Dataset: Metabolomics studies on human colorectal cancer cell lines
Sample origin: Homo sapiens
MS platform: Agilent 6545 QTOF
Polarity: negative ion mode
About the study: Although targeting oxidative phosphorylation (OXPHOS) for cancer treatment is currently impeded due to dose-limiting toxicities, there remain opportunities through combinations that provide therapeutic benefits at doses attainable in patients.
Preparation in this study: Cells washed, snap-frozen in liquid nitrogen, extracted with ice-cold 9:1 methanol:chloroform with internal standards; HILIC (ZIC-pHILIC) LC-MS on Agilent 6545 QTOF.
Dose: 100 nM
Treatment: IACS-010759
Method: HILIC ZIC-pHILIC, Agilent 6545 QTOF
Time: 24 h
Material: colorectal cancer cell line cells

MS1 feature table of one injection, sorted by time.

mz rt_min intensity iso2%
591.374 3.28 6.1e3 33
609.385 3.28 4.4e3 -
629.228 3.28 4.2e3 -
282.271 3.28 3.1e3 -
577.443 3.28 2.6e3 -
504.512 3.28 2.6e3 -
908.633 3.28 2.4e3 -
283.205 3.28 2.3e3 -
904.632 3.28 2.3e3 -
937.575 3.28 2.2e3 -
1192.769 3.30 4.1e3 -
877.573 3.30 3.9e3 -
784.512 3.30 3.4e3 -
758.497 3.30 3.0e3 -
725.359 3.30 2.2e3 -
807.539 3.31 1.0e4 35
673.482 3.31 6.7e3 -
545.455 3.31 6.3e3 -
856.599 3.31 5.5e3 -
800.554 3.31 5.3e3 -
553.230 3.31 4.2e3 -
829.577 3.31 3.7e3 -
543.439 3.32 8.7e3 -
841.567 3.32 5.7e3 -
632.627 3.32 3.6e3 -
801.574 3.32 3.5e3 -
383.351 3.32 3.3e3 -
827.560 3.32 3.1e3 -
688.489 3.32 3.0e3 -
737.520 3.32 2.9e3 -
367.356 3.32 2.9e3 -
879.583 3.32 2.8e3 -
660.623 3.32 2.8e3 -
743.370 3.32 2.8e3 -
471.378 3.32 2.3e3 -
326.187 3.33 8.6e3 -
564.549 3.33 8.5e3 -
830.591 3.33 8.0e3 -
770.565 3.33 7.9e3 -
702.530 3.33 4.2e3 -
522.485 3.33 4.2e3 -
922.612 3.33 3.4e3 -
621.627 3.33 3.3e3 -
882.611 3.33 3.2e3 -
571.245 3.33 3.0e3 -
672.611 3.33 2.9e3 -
285.240 3.33 2.7e3 -
1175.769 3.33 2.6e3 -
687.518 3.33 2.5e3 -
507.310 3.33 2.5e3 -
531.493 3.33 2.5e3 -
892.577 3.34 9.7e3 -
495.268 3.34 7.5e3 -
725.521 3.34 5.9e3 -
591.579 3.34 5.1e3 -
858.615 3.34 4.4e3 -
339.325 3.34 4.3e3 -
853.575 3.34 3.9e3 -
851.602 3.34 3.8e3 -
508.471 3.34 3.7e3 -
675.636 3.34 3.1e3 -
553.258 3.34 3.0e3 -
438.258 3.34 3.0e3 -
755.568 3.34 2.9e3 -
900.604 3.34 2.8e3 -
673.623 3.34 2.8e3 -
784.614 3.34 2.5e3 -
580.510 3.34 2.5e3 -
841.537 3.35 7.8e3 -
634.610 3.35 7.2e3 -
729.557 3.35 7.1e3 -
823.581 3.35 7.0e3 -
535.546 3.35 5.8e3 -
878.601 3.35 4.8e3 -
662.641 3.35 4.6e3 -
880.600 3.35 4.3e3 -
303.252 3.35 3.9e3 -
902.641 3.35 3.7e3 -
527.445 3.35 3.6e3 -
812.659 3.35 3.6e3 -
857.603 3.35 3.5e3 -
851.554 3.35 3.3e3 -
668.373 3.35 2.8e3 -
638.606 3.35 2.4e3 -
832.588 3.36 1.0e4 -
699.497 3.36 7.8e3 -
666.637 3.36 7.0e3 -
769.555 3.36 6.8e3 -
659.506 3.36 5.9e3 -
340.202 3.36 5.6e3 -
420.250 3.36 4.4e3 -
712.522 3.36 4.4e3 -
741.522 3.36 4.3e3 -
734.508 3.36 4.1e3 -
712.484 3.36 4.0e3 -
713.526 3.36 3.7e3 -
561.500 3.36 3.6e3 -
824.562 3.36 3.6e3 -
741.558 3.36 3.4e3 -
144.991 3.36 3.3e3 -
509.322 3.36 3.1e3 -
309.300 3.36 2.8e3 -
879.589 3.36 2.8e3 -
809.598 3.36 2.6e3 -
522.515 3.36 2.6e3 -
298.155 3.36 2.4e3 -
565.548 3.36 2.4e3 -
618.608 3.36 2.3e3 -
724.521 3.37 1.0e4 -
852.573 3.37 7.4e3 -
738.509 3.37 7.2e3 -
674.630 3.37 5.7e3 -
664.622 3.37 3.9e3 -
644.595 3.37 3.5e3 -
626.543 3.37 3.3e3 -
920.604 3.37 3.0e3 -
737.521 3.37 2.8e3 -
664.651 3.37 2.7e3 -
341.197 3.37 2.5e3 -
731.550 3.37 2.5e3 -
784.603 3.37 2.4e3 -
714.501 3.39 1.0e4 -
647.616 3.39 9.6e3 -
828.575 3.39 6.9e3 -
854.586 3.39 6.8e3 -
621.599 3.39 6.5e3 -
698.502 3.39 5.9e3 -
862.648 3.39 5.8e3 -
753.553 3.39 4.1e3 -
370.299 3.39 3.5e3 -
253.235 3.39 3.5e3 -
851.583 3.39 3.5e3 -
799.644 3.39 3.4e3 -
618.578 3.39 3.2e3 -
757.582 3.39 2.7e3 -
697.482 3.39 2.5e3 -
437.257 3.40 6.8e3 -
808.549 3.40 6.2e3 -
534.487 3.40 6.2e3 -
327.252 3.40 5.9e3 -
824.656 3.40 5.6e3 -
781.569 3.40 5.1e3 -
771.568 3.40 4.7e3 -
112.986 3.40 4.5e3 -
671.462 3.40 3.8e3 -
877.672 3.40 3.3e3 -
732.550 3.40 2.5e3 -
698.551 3.41 1.1e4 -
327.231 3.41 1.0e4 -
740.527 3.41 7.9e3 -
303.232 3.41 7.8e3 -
321.217 3.41 6.7e3 -
634.639 3.41 4.8e3 -
758.568 3.41 3.9e3 -
356.260 3.41 3.8e3 -
534.559 3.41 3.5e3 -
592.581 3.41 3.4e3 -
591.610 3.41 3.0e3 -
644.985 3.41 2.8e3 -
342.266 3.41 2.6e3 -
752.550 3.42 8.2e3 -
284.287 3.42 7.5e3 -
826.557 3.42 6.0e3 -
309.278 3.42 4.9e3 -
311.294 3.42 4.6e3 -
301.236 3.42 3.2e3 -
269.247 3.42 3.2e3 -
371.278 3.42 2.9e3 -
771.604 3.42 2.8e3 -
826.674 3.43 1.1e4 -
130.993 3.43 9.8e3 -
599.500 3.43 8.7e3 -
780.565 3.43 8.6e3 -
265.167 3.43 8.2e3 -
805.578 3.43 7.7e3 -
253.216 3.43 7.2e3 -
736.518 3.43 5.5e3 -
131.008 3.43 5.4e3 -
730.548 3.43 5.2e3 -
809.510 3.43 4.0e3 -
672.490 3.43 4.0e3 -
279.232 3.43 3.9e3 -
754.564 3.43 3.7e3 -
497.244 3.43 3.6e3 -
810.673 3.43 3.5e3 -
881.596 3.43 3.2e3 -
800.652 3.43 3.2e3 -
183.012 3.43 3.1e3 -
636.620 3.43 2.6e3 -
550.518 3.43 2.5e3 -
798.640 3.44 5.8e3 -
315.137 3.44 4.8e3 -
782.641 3.44 3.3e3 -
285.268 3.44 3.2e3 -
632.594 3.44 3.0e3 -
851.554 3.44 2.9e3 -
315.156 3.44 2.7e3 -
571.240 3.44 2.6e3 -
235.008 3.44 2.6e3 -
623.152 3.45 9.9e3 -
299.257 3.45 4.2e3 -
741.534 3.45 4.1e3 -
555.268 3.45 3.7e3 -
875.671 3.46 7.6e3 -
756.581 3.46 5.2e3 -
353.211 3.46 3.3e3 -
890.676 3.46 3.0e3 -
660.626 3.46 2.2e3 -
827.677 3.48 5.6e3 -
421.225 3.48 5.2e3 -
329.246 3.48 5.0e3 -
321.239 3.48 4.3e3 -
851.604 3.48 3.7e3 -
718.526 3.48 3.4e3 -
194.988 3.49 9.4e3 -
873.638 3.49 9.2e3 -
370.277 3.49 6.0e3 -
717.556 3.49 5.4e3 -
285.221 3.49 5.1e3 -
329.266 3.49 3.4e3 -
686.515 3.49 2.9e3 -
328.233 3.50 6.2e3 -
282.251 3.50 5.5e3 -
195.005 3.50 5.1e3 -
328.252 3.50 3.8e3 -
301.215 3.50 3.7e3 -
758.567 3.50 3.4e3 -
285.240 3.50 3.2e3 -
298.154 3.50 2.8e3 -
330.979 3.51 6.0e3 -
267.179 3.51 5.2e3 -
858.556 3.51 3.9e3 -
429.354 3.51 3.9e3 -
676.656 3.51 3.4e3 -
178.099 3.51 3.0e3 -
731.539 3.51 2.5e3 -
267.159 3.52 1.1e4 -
361.280 3.52 7.3e3 -
808.595 3.52 5.8e3 -
858.520 3.52 5.7e3 -
305.247 3.52 5.1e3 -
271.227 3.52 4.5e3 -
794.949 3.52 4.3e3 -
711.623 3.52 4.2e3 -
247.452 3.52 3.8e3 -
543.465 3.52 2.7e3 -
758.595 3.52 2.6e3 -
443.298 3.52 2.3e3 -
60.994 3.53 4.9e3 -
437.280 3.53 3.7e3 -
61.010 3.53 3.7e3 -
594.986 3.53 3.3e3 -
357.262 3.53 3.2e3 -
89.025 3.53 3.2e3 -
739.520 3.53 3.1e3 -
535.307 3.53 3.1e3 -
851.594 3.53 3.0e3 -
315.215 3.53 3.0e3 -
285.132 3.53 2.9e3 -
324.176 3.53 2.8e3 -
291.181 3.53 2.4e3 -
279.178 3.54 6.6e3 -
181.006 3.54 4.9e3 -
277.165 3.54 3.6e3 -
233.154 3.54 3.1e3 -
241.216 3.54 2.9e3 -
321.170 3.54 2.6e3 -
709.605 3.54 2.4e3 -
295.178 3.55 9.3e3 -
180.989 3.55 8.8e3 -
235.170 3.55 8.7e3 -
362.261 3.55 4.4e3 -
394.997 3.55 4.2e3 -
343.246 3.55 2.8e3 -
297.241 3.55 2.8e3 -
341.228 3.55 2.6e3 -
824.568 3.55 2.4e3 -
207.139 3.57 5.9e3 -
600.502 3.57 3.5e3 -
799.644 3.57 3.0e3 -
220.146 3.58 7.3e3 -
277.144 3.58 6.0e3 -
735.526 3.58 4.6e3 -
401.252 3.58 3.9e3 -
231.004 3.59 6.0e3 -
235.188 3.59 4.9e3 -
209.154 3.59 4.7e3 -
713.488 3.59 3.0e3 -
247.170 3.59 2.9e3 -
225.169 3.59 2.8e3 -
713.526 3.59 2.6e3 -
313.198 3.60 5.8e3 -
255.123 3.60 3.8e3 -
199.170 3.60 3.6e3 -
326.209 3.60 3.4e3 -
544.989 3.60 3.2e3 -
207.155 3.60 2.8e3 -
283.111 3.60 2.5e3 -
227.201 3.61 4.9e3 -
421.239 3.61 4.2e3 -
225.149 3.61 4.2e3 -
715.505 3.61 4.1e3 -
222.157 3.61 3.9e3 -
771.569 3.61 3.6e3 -
344.999 3.61 3.5e3 -
812.658 3.61 3.4e3 -
251.163 3.61 3.0e3 -
258.152 3.61 2.5e3 -
271.139 3.62 7.2e3 -
244.155 3.62 6.8e3 -
220.164 3.62 3.9e3 -
235.007 3.62 2.9e3 -
313.231 3.62 2.8e3 -
287.184 3.62 2.2e3 -
236.105 3.63 1.0e4 -
256.254 3.63 5.8e3 -
236.123 3.63 5.2e3 -
738.512 3.63 4.6e3 -
524.296 3.63 2.9e3 -
281.172 3.63 2.8e3 -
561.504 3.63 2.5e3 -
771.602 3.63 2.3e3 -
221.172 3.64 9.6e3 -
874.653 3.64 8.8e3 -
291.159 3.64 5.5e3 -
387.236 3.64 3.8e3 -
469.363 3.64 3.1e3 -
889.666 3.64 3.1e3 -
255.157 3.64 3.0e3 -
307.159 3.64 2.3e3 -
480.968 3.64 2.3e3 -
712.624 3.64 2.3e3 -
616.470 3.66 6.6e3 -
353.047 3.66 4.8e3 -
418.098 3.66 4.4e3 -
342.245 3.66 4.3e3 -
864.658 3.66 3.1e3 -
373.220 3.67 3.4e3 -
861.657 3.67 3.1e3 -
291.181 3.67 2.5e3 -
269.160 3.68 5.7e3 -
698.503 3.68 4.0e3 -
489.300 3.68 3.5e3 -
118.016 3.68 3.3e3 -
674.486 3.68 2.6e3 -
283.152 3.68 2.4e3 -
599.317 3.69 3.3e3 -
229.180 3.69 2.8e3 -
270.167 3.69 2.5e3 -
370.331 3.70 4.9e3 -
245.139 3.70 4.3e3 -
323.116 3.70 3.4e3 -
497.242 3.70 2.6e3 -
415.267 3.70 2.6e3 -
230.120 3.70 2.5e3 -
522.282 3.70 2.5e3 -
782.580 3.70 2.3e3 -
772.569 3.71 4.8e3 -
341.186 3.71 4.4e3 -
299.184 3.71 3.0e3 -
224.056 3.71 2.4e3 -
844.945 3.72 4.3e3 -
223.187 3.72 2.7e3 -
295.002 3.72 2.7e3 -
373.247 3.72 2.4e3 -
310.194 3.73 5.7e3 -
649.658 3.73 5.2e3 -
860.597 3.73 4.1e3 -
353.071 3.73 2.6e3 -
351.180 3.73 2.4e3 -
327.180 3.75 3.8e3 -
359.234 3.75 2.2e3 -
281.139 3.75 2.2e3 -
368.316 3.75 2.1e3 -
193.099 3.76 7.2e3 -
380.976 3.76 4.3e3 -
841.533 3.76 4.2e3 -
337.201 3.76 4.1e3 -
247.457 3.76 4.0e3 -
474.426 3.76 3.7e3 -
193.117 3.76 3.4e3 -
841.567 3.76 3.3e3 -
309.281 3.76 2.3e3 -
562.898 3.76 2.3e3 -
686.519 3.76 2.1e3 -
231.159 3.76 2.1e3 -
744.953 3.77 5.3e3 -
796.564 3.77 3.5e3 -
715.506 3.77 3.4e3 -
437.281 3.77 3.0e3 -
330.192 3.77 2.9e3 -
285.133 3.77 2.6e3 -
171.138 3.77 2.5e3 -
205.159 3.77 2.4e3 -
713.525 3.77 2.3e3 -
329.248 3.78 3.4e3 -
299.150 3.78 2.2e3 -
250.975 3.79 3.1e3 -
882.611 3.79 2.3e3 -
253.144 3.80 6.0e3 -
